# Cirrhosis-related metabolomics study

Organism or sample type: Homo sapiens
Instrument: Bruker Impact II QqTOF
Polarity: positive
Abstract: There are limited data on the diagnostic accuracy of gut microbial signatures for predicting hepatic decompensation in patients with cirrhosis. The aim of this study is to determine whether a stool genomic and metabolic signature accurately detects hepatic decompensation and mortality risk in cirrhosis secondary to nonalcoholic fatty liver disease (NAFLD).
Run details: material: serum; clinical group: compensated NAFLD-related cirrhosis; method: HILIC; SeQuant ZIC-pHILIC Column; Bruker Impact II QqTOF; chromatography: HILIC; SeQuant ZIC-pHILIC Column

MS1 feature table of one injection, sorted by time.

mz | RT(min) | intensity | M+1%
952.668 | 4.28 | 9.2e2 | -
692.331 | 4.28 | 8.7e2 | -
835.987 | 4.33 | 1.5e3 | -
753.029 | 4.33 | 1.3e3 | -
858.813 | 4.33 | 1.2e3 | -
571.364 | 4.39 | 2.0e3 | -
506.368 | 4.39 | 1.5e3 | -
538.396 | 4.39 | 1.1e3 | -
542.332 | 4.44 | 2.1e3 | -
496.220 | 4.44 | 1.1e3 | -
1002.703 | 4.44 | 8.2e2 | -
795.367 | 4.48 | 5.5e2 | -
813.168 | 4.48 | 5.0e2 | -
518.333 | 4.53 | 1.9e3 | -
554.401 | 4.53 | 1.9e3 | -
478.336 | 4.53 | 7.8e2 | -
748.735 | 4.53 | 7.1e2 | -
791.765 | 4.53 | 5.1e2 | -
987.654 | 4.53 | 4.8e2 | -
751.198 | 4.53 | 4.8e2 | -
341.185 | 4.58 | 6.6e2 | -
706.435 | 4.58 | 6.4e2 | -
862.609 | 4.58 | 6.4e2 | -
267.151 | 4.63 | 1.5e3 | -
771.939 | 4.63 | 8.5e2 | -
454.298 | 4.63 | 8.1e2 | -
760.364 | 4.63 | 7.2e2 | -
765.730 | 4.63 | 5.3e2 | -
134.065 | 4.67 | 8.6e2 | -
555.406 | 4.67 | 7.2e2 | -
689.994 | 4.67 | 6.6e2 | -
774.340 | 4.67 | 4.5e2 | -
297.162 | 4.72 | 2.2e3 | -
130.070 | 4.72 | 1.8e3 | -
760.546 | 4.72 | 7.8e2 | -
176.076 | 4.72 | 7.5e2 | -
757.132 | 4.72 | 6.7e2 | -
978.590 | 4.72 | 5.6e2 | -
500.355 | 4.72 | 5.1e2 | -
739.184 | 4.72 | 4.5e2 | -
